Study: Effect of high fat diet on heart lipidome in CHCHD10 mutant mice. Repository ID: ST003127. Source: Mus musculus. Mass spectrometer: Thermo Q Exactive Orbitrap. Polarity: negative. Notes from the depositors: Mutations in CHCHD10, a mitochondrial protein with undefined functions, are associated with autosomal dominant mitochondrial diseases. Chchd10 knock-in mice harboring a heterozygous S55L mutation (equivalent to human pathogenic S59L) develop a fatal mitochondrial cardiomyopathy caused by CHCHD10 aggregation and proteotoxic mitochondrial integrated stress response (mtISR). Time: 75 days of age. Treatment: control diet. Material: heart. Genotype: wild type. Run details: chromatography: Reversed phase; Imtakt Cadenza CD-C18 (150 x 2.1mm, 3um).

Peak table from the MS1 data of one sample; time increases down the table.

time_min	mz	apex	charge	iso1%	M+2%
21.94	751.5071	6.0e4	-	-	-
21.96	862.7105	4.9e5	1	21	-
21.98	746.5931	2.9e5	1	69	22
21.98	632.5969	1.7e5	1	44	-
21.98	879.7010	8.6e4	1	31	-
21.98	757.4640	6.6e4	1	52	82
21.98	886.6558	5.6e4	-	-	-
22.00	846.6588	2.4e5	1	54	49
22.00	941.6976	2.2e5	1	52	-
22.00	874.6793	1.6e5	1	51	-
22.00	924.6756	1.4e5	1	79	-
22.00	792.5861	7.8e4	1	68	-
22.00	958.6864	7.8e4	1	42	-
22.00	1416.9055	5.9e4	-	-	-
22.00	793.4408	5.6e4	-	-	-
22.02	705.5771	4.5e5	1	40	-
22.02	751.5684	2.1e5	1	53	16
22.02	1541.9503	1.3e5	1	126	-
22.04	640.5915	2.0e5	-	-	-
22.04	1591.9651	1.7e5	1	92	-
22.06	1149.7960	9.8e4	1	59	21
22.06	1123.7805	7.7e4	1	70	-
22.06	492.1096	7.5e4	1	29	107
22.06	754.6574	6.4e4	1	58	-
22.06	865.6761	6.1e4	1	57	-
22.08	1077.7361	2.0e5	1	54	26
22.08	848.6783	2.0e5	-	-	-
22.08	1094.7269	1.9e5	1	70	-
22.08	983.7344	1.8e5	-	-	-
22.08	731.5999	5.6e4	-	-	-
22.10	1392.9049	6.8e4	-	-	-
22.10	1068.7114	5.6e4	1	51	-
22.12	1028.7703	6.0e5	1	69	24
22.12	635.8828	1.4e5	-	-	-
22.12	636.8794	9.9e4	-	-	-
22.12	1442.9219	8.2e4	-	-	-
22.12	396.1465	8.0e4	-	-	-
22.12	603.8927	7.6e4	-	-	-
22.12	797.3842	7.4e4	-	-	-
22.12	762.5095	5.8e4	-	-	-
22.12	1096.7561	5.7e4	1	74	-
22.14	1054.7859	2.7e5	1	75	30
22.14	655.5632	1.7e5	-	-	-
22.14	633.8862	1.3e5	-	-	-
22.14	1059.7652	1.1e5	1	62	-
22.14	377.2730	9.6e4	-	-	-
22.14	410.1622	8.9e4	-	-	-
22.14	852.6481	7.5e4	1	65	-
22.14	600.8967	7.5e4	-	-	-
22.14	254.0648	7.2e4	-	-	-
22.14	407.1877	5.6e4	-	-	-
22.16	1035.7647	5.1e5	1	67	26
22.16	638.5720	2.5e5	-	-	-
22.16	771.4801	1.8e5	1	47	55
22.16	809.4534	1.2e5	-	-	-
22.16	807.4577	1.0e5	1	58	-
22.16	1391.9023	9.7e4	-	-	-
22.16	810.6391	7.1e4	1	63	-
22.18	646.6117	3.8e5	1	46	14
22.18	814.6332	2.1e5	1	44	16
22.18	715.6193	1.5e5	1	39	-
22.18	806.5982	1.5e5	1	60	-
22.18	833.7010	1.3e5	1	44	-
22.18	632.8870	1.3e5	-	-	-
22.18	1539.9323	8.3e4	1	124	-
22.18	688.6032	7.2e4	-	-	-
22.18	1461.9457	6.8e4	1	88	58
22.20	1517.9473	6.3e5	1	87	-
22.20	1515.9302	3.6e5	1	91	-
22.20	890.6871	3.2e5	1	66	18
22.20	986.8223	1.1e5	1	71	-
22.20	745.6319	8.1e4	1	59	-
22.20	907.6775	6.7e4	1	67	-
22.20	1389.8837	6.3e4	1	69	-
22.20	745.4635	6.1e4	-	-	-
22.20	873.6431	6.1e4	-	-	-
22.20	746.4710	5.5e4	-	-	-
22.21	916.7023	4.6e5	1	65	18
22.21	760.6090	4.0e5	1	47	16
22.21	1367.9026	3.5e5	1	82	38
22.21	784.6232	3.2e5	1	40	-
22.21	698.6310	2.4e5	1	50	-
22.21	780.5824	2.4e5	1	56	-
22.21	807.6829	1.7e5	1	63	-
22.21	602.8922	1.6e5	-	-	-
22.21	758.6069	1.6e5	1	55	-
22.21	265.1480	1.4e5	-	-	-
22.21	1085.7803	1.1e5	1	57	-
22.21	601.8964	1.0e5	-	-	-
22.21	886.7550	8.1e4	1	57	-
22.21	735.6276	7.9e4	-	-	-
22.21	718.5740	7.8e4	1	25	-
22.21	933.6937	7.4e4	1	87	-
22.21	716.5882	7.3e4	-	-	-
22.21	944.7762	7.3e4	1	82	-
22.21	728.6422	7.1e4	-	-	-
22.21	846.6804	6.5e4	-	-	-
22.21	1305.2013	5.8e4	-	-	-
22.23	339.2000	5.8e5	1	25	-
22.23	932.7757	4.3e5	1	70	34
22.23	946.7910	4.1e5	1	61	22
22.23	918.7604	1.9e5	1	56	24
22.23	958.7908	1.8e5	1	72	-
22.23	972.8072	1.8e5	1	67	29
22.23	765.5220	1.2e5	-	-	-
22.23	718.6372	7.8e4	1	56	-
22.23	761.5280	7.3e4	-	-	-
22.23	788.6087	5.9e4	-	-	-
22.25	734.5922	7.2e5	1	47	12
22.25	960.8063	3.0e5	1	63	24
22.25	1082.7847	9.2e4	-	-	-
22.27	887.7231	5.1e5	1	49	16
22.27	1004.7700	2.9e5	1	75	25
22.27	1417.9171	1.7e5	1	86	-
22.27	786.6341	1.4e5	1	58	-
22.27	650.6101	1.3e5	1	54	20
22.27	624.5937	1.2e5	1	44	-
22.27	1031.7891	1.0e5	-	-	-
22.27	1582.9221	8.7e4	1	80	-
22.27	1545.1722	7.6e4	-	-	-
22.27	870.7043	7.3e4	1	73	-
22.27	901.6479	6.5e4	-	-	-
22.27	744.6206	6.1e4	-	-	-
22.29	1393.9176	6.2e5	1	70	-
22.29	1593.9783	1.0e5	1	86	57
22.29	904.7118	8.5e4	1	49	-
22.29	771.9818	8.0e4	-	-	-
22.29	1023.7654	7.2e4	-	-	-
22.29	1481.9497	6.9e4	1	89	-
22.31	1415.9006	7.0e4	-	-	-
22.33	1569.9780	4.0e5	1	101	55
22.33	714.6076	1.1e5	-	-	-
22.35	1541.9475	2.1e5	1	96	-
22.35	1441.9138	1.2e5	1	68	-
22.35	654.6042	8.1e4	-	-	-
22.35	1530.9220	6.2e4	-	-	-
22.37	1467.9282	6.2e5	1	89	-
22.37	1491.9305	3.9e5	1	103	-
22.37	726.5603	8.6e4	1	47	-
22.37	789.7706	7.6e4	-	-	-
22.39	828.6493	4.9e5	1	47	13
22.39	1012.7702	3.6e5	1	55	21
22.39	1039.7894	8.7e4	1	32	-
22.39	738.6627	7.5e4	1	44	-
22.41	985.7479	3.7e5	1	63	22
22.41	473.2823	2.1e5	-	-	-
22.41	1580.9283	1.1e5	1	71	-
22.41	723.6258	9.7e4	1	52	-
22.41	1585.9338	6.5e4	-	-	-
22.41	459.3269	6.4e4	-	-	-
22.41	1579.9127	6.3e4	-	-	-
22.43	1533.9198	1.2e5	1	102	77
22.43	294.1791	1.0e5	-	-	-
22.43	696.6420	8.4e4	-	-	-
22.43	1065.9945	6.0e4	-	-	-
22.45	747.4792	5.9e5	2	107	-
22.45	374.2452	2.0e5	-	-	-
22.45	1496.2189	1.8e5	1	88	-
22.45	373.9946	1.8e5	2	47	-
22.45	1496.2735	7.5e4	-	-	-
22.45	729.6369	6.8e4	-	-	-
22.47	712.6466	4.3e5	1	43	12
22.47	669.6235	3.4e5	1	20	-
22.47	1011.7636	3.4e5	-	-	-
22.47	1433.9482	2.8e5	1	85	37
22.47	1037.7795	1.9e5	-	-	-
22.47	1146.2987	1.8e5	2	75	-
22.47	1065.7930	8.5e4	2	104	-
22.49	670.5876	5.9e5	1	49	36
22.49	293.1760	5.0e5	-	-	-
22.49	236.1054	1.4e5	-	-	-
22.49	380.2717	1.1e5	-	-	-
22.49	221.1545	1.1e5	-	-	-
22.49	1151.8114	8.2e4	1	85	-
22.49	960.8060	8.0e4	-	-	-
22.51	634.6113	4.4e5	1	39	10
22.51	1369.9173	3.2e5	1	70	30
22.51	763.6038	1.3e5	1	54	-
22.51	748.6069	1.2e5	1	46	-
22.51	760.4865	1.1e5	2	98	-
22.53	1483.9621	3.1e5	1	100	-
22.53	1056.8011	2.4e5	1	66	-
22.53	759.7601	1.8e5	1	49	-
22.53	1572.9969	1.6e5	1	59	-
22.53	1038.7853	1.5e5	-	-	-
22.53	1550.9968	9.6e4	-	-	-
22.53	772.4877	6.6e4	-	-	-
22.53	299.2590	6.3e4	-	-	-
22.53	474.2858	5.9e4	-	-	-
22.53	974.8210	5.6e4	-	-	-
22.53	1457.9500	5.6e4	-	-	-
22.55	689.0054	1.5e5	-	-	-
22.55	879.4579	1.3e5	1	57	-
22.55	664.6240	1.1e5	-	-	-
22.55	875.8434	7.0e4	-	-	-
22.57	710.4716	1.8e5	2	73	-
22.57	481.3321	1.3e5	-	-	-
22.58	1448.8180	6.6e5	3	176	-
22.58	665.6200	5.3e5	-	-	-
22.58	779.5984	3.8e5	1	67	-
22.58	735.4785	2.0e5	2	71	-
22.58	1418.9188	1.2e5	-	-	-
22.58	361.8724	8.7e4	-	-	-
22.60	362.2451	5.6e5	-	-	-
22.60	361.9943	5.2e5	-	-	-
22.60	1447.7204	5.2e5	-	-	-
22.60	1448.2068	4.1e5	-	-	-
22.60	1449.8187	3.9e5	3	158	-
22.60	1449.3772	2.1e5	-	-	-
22.60	1447.5045	2.0e5	-	-	-
22.60	1449.7270	1.9e5	2	106	-
22.60	362.1198	1.5e5	-	-	-
22.60	1432.9378	1.4e5	-	-	-
22.60	1485.9097	1.3e5	1	76	100
22.60	1459.9612	1.2e5	-	-	-
22.60	1546.8800	1.1e5	1	46	-
22.60	362.3705	8.0e4	-	-	-
22.62	1105.1903	4.9e5	2	143	-
22.62	1390.8815	1.5e5	-	-	-
22.62	1130.7048	9.3e4	-	-	-
22.64	1118.1972	1.3e5	-	-	-
22.66	736.4869	5.5e5	2	105	-
22.66	748.4856	4.8e5	2	89	-
22.66	720.6513	2.0e5	-	-	-
22.66	610.5609	1.0e5	-	-	-
22.66	1467.9784	6.5e4	-	-	-
22.68	1497.7788	2.2e5	1	85	-
22.68	1409.9561	2.0e5	1	119	-
22.68	849.4689	1.9e5	1	22	-
22.68	1498.1749	1.9e5	1	106	-
22.68	1266.9853	1.5e5	-	-	-
22.68	1498.1376	1.3e5	1	94	-
22.68	368.7487	8.2e4	-	-	-
22.70	761.4942	9.0e4	2	89	-
22.70	368.4977	9.0e4	-	-	-
22.72	648.6268	3.4e5	1	54	-
22.72	698.6127	2.0e5	-	-	-
22.72	581.5262	1.4e5	-	-	-
22.72	721.6539	1.1e5	-	-	-
22.72	831.8170	9.4e4	1	70	-
22.72	632.9378	8.8e4	-	-	-
22.72	683.5937	5.6e4	-	-	-
22.74	684.6070	4.0e5	1	47	34
22.76	1461.9807	3.6e5	1	93	-
22.76	1550.0006	3.5e5	1	73	-
22.76	652.6251	2.4e5	1	45	-
22.76	678.6401	1.7e5	1	53	-
22.76	1371.9326	1.6e5	1	77	-
22.76	766.5385	1.5e5	-	-	-
22.76	791.5425	1.4e5	1	71	-
22.76	1486.9865	1.0e5	-	-	-
22.76	857.4733	9.5e4	-	-	-
22.76	1493.9413	8.4e4	-	-	-
22.76	832.6073	8.0e4	-	-	-
22.76	775.5533	7.4e4	-	-	-
22.76	338.1971	6.0e4	-	-	-
22.76	1430.9572	5.7e4	-	-	-
22.78	1013.7784	3.0e5	1	70	25
22.78	1039.7947	1.2e5	1	97	-
22.78	1401.9591	7.9e4	-	-	-
22.80	1511.9989	1.2e5	1	82	-
22.80	1548.8931	6.0e4	-	-	-
22.82	1450.2754	1.1e5	-	-	-
22.82	711.4794	8.7e4	2	75	-
22.82	362.6228	7.1e4	-	-	-
22.82	289.0560	5.7e4	-	-	-
22.84	362.4980	2.6e5	-	-	-
22.84	362.7490	2.5e5	-	-	-
22.84	1449.7366	2.5e5	2	101	-
22.84	453.2872	1.5e5	-	-	-
22.84	1449.6833	1.3e5	-	-	-
22.84	1449.5715	1.2e5	-	-	-
22.84	1452.4474	1.1e5	-	-	-
22.84	699.6164	9.0e4	-	-	-
22.84	1419.9339	7.1e4	-	-	-
22.86	1455.9714	5.1e5	1	104	-
22.86	1481.9803	3.1e5	1	84	-
22.86	801.8068	2.1e5	1	68	-
22.86	474.2855	7.3e4	-	-	-
22.86	1434.9629	7.3e4	-	-	-
22.86	1487.9312	7.0e4	-	-	-
22.86	582.5293	6.5e4	-	-	-
22.86	1534.9321	5.8e4	-	-	-
22.86	297.2431	5.7e4	-	-	-
22.87	691.0020	6.5e5	-	-	-
22.87	737.9965	2.6e5	2	54	-
22.87	1448.5675	7.5e4	-	-	-
22.87	917.8915	5.7e4	1	90	-
22.89	833.4734	3.3e5	1	58	-
22.89	1549.9043	7.0e4	-	-	-
22.91	697.6548	2.6e5	1	24	-
22.91	1431.9724	2.0e5	1	79	-
22.91	1411.9617	1.9e5	1	92	-
22.91	725.6420	1.2e5	-	-	-
22.91	740.6772	9.8e4	1	47	-
22.91	632.8863	7.5e4	-	-	-
22.91	750.4980	6.5e4	-	-	-
22.91	1065.9951	6.5e4	-	-	-
22.91	849.4678	6.1e4	-	-	-
22.93	407.2816	1.0e5	-	-	-
22.93	459.3265	9.9e4	-	-	-
22.93	821.5651	5.8e4	1	77	-
22.95	1552.0147	1.2e5	1	87	-
22.95	666.6405	8.9e4	1	51	-
22.97	1373.9506	1.6e5	1	92	-
22.99	1407.9715	4.4e5	1	87	-
22.99	1433.9865	2.8e5	-	-	-
22.99	1452.8450	1.5e5	3	159	-
22.99	1490.0130	8.7e4	1	81	-
22.99	1086.8106	8.4e4	1	86	51
22.99	873.8641	7.5e4	1	77	-
23.01	363.0021	1.2e5	2	26	-
23.01	1452.7535	6.6e4	2	145	-
23.01	1121.2188	6.1e4	-	-	-
23.01	1514.0066	6.1e4	1	80	-
23.03	1457.9833	6.3e5	1	88	-
23.03	1198.8779	4.6e5	1	87	45
23.03	1224.8935	2.6e5	1	85	38
23.03	1452.8075	2.3e5	-	-	-
23.03	1452.2336	1.2e5	1	80	-
23.03	363.2533	9.1e4	-	-	-
23.03	1489.9396	5.7e4	-	-	-
23.05	725.9959	2.4e5	2	47	-
23.05	1434.9910	2.3e5	-	-	-
23.05	739.0031	8.9e4	2	54	-
23.05	693.6515	5.8e4	-	-	-
23.07	1483.9990	6.6e5	1	101	-
23.09	793.6148	6.4e4	-	-	-
23.09	1166.9927	6.3e4	-	-	-
23.11	1459.9975	4.2e5	1	72	-
23.11	1529.0241	4.2e5	1	57	29
23.11	1439.9965	3.8e5	1	73	-
23.11	794.6221	3.0e5	1	55	18
23.11	1242.9048	2.2e5	1	87	36
23.11	722.6671	2.2e5	1	51	-
23.13	1466.0036	5.2e5	1	107	-
23.13	379.2690	4.3e5	-	-	-
23.13	1413.9824	1.7e5	1	72	-
23.13	680.6559	9.6e4	1	49	-
23.13	1510.0137	6.1e4	1	64	-
23.13	1536.9670	5.7e4	-	-	-
23.15	1100.8268	3.2e5	1	75	26
23.15	847.6612	5.6e4	1	57	-
23.17	1409.9863	3.5e5	1	60	31
23.17	1492.0310	7.9e4	1	98	-
23.19	690.0057	2.0e5	-	-	-
23.19	1375.9633	1.3e5	1	87	-
23.19	843.8543	1.2e5	1	65	-
23.21	1436.0031	3.7e5	1	86	-
23.21	377.2733	7.9e4	-	-	-
23.21	1453.8174	6.0e4	-	-	-
23.23	1486.0122	5.4e5	1	83	45
23.23	1462.0135	1.9e5	-	-	-
23.23	380.2723	1.1e5	-	-	-
23.25	1506.0367	4.9e5	1	72	-
23.25	1076.8271	1.1e5	1	53	30
23.25	768.7092	9.5e4	1	43	-
23.27	1226.9103	3.9e5	1	83	40
23.27	724.6827	8.1e4	1	48	-
23.27	915.9118	6.6e4	1	61	-
23.29	1442.0097	1.8e5	1	94	37
23.29	1114.8429	1.1e5	1	83	-
23.29	1512.0331	8.9e4	1	67	-
23.31	1465.9712	3.2e5	-	-	-
23.31	1469.0280	1.1e5	1	47	-
23.31	1415.9975	7.7e4	1	70	-
23.31	1532.0518	7.3e4	1	54	-
23.33	1463.0199	1.3e5	-	-	-
23.33	602.8923	1.1e5	1	45	-
23.33	633.8862	9.1e4	-	-	-
23.33	1052.8278	6.6e4	1	61	-
23.33	846.7567	6.0e4	1	69	-
23.35	1438.0166	2.1e5	1	78	-
23.35	634.8822	2.0e5	-	-	-
23.35	265.1484	1.3e5	-	-	-
23.35	632.8870	8.5e4	-	-	-
23.35	1494.0433	7.5e4	1	84	-
23.37	1377.9799	7.2e4	1	61	30
23.37	636.8797	6.5e4	-	-	-
23.39	1465.0331	6.5e4	-	-	-
23.41	1483.0425	4.1e5	1	39	-
23.41	1128.8595	1.2e5	1	74	29
23.41	885.9021	1.1e5	1	69	22
23.41	1490.0483	6.1e4	-	-	-
23.41	1514.0489	5.9e4	1	58	39
23.41	633.6563	5.9e4	-	-	-
23.43	1458.0405	3.0e5	-	-	-
23.45	1508.0563	1.7e5	1	89	-
23.45	635.8830	8.5e4	-	-	-
23.47	1418.0130	8.2e4	1	83	48
23.53	796.7415	6.7e4	1	57	-
23.53	1534.9547	6.7e4	-	-	-
23.55	862.6860	1.6e5	1	66	21
23.55	752.7147	5.6e4	1	74	-
23.61	848.7732	1.2e5	1	58	23
23.61	1459.0496	1.2e5	1	38	-
23.61	874.7890	8.1e4	1	70	-
23.63	297.1534	2.6e5	1	19	8
23.63	231.9319	2.6e5	-	-	-
23.63	927.9498	7.8e4	1	62	22
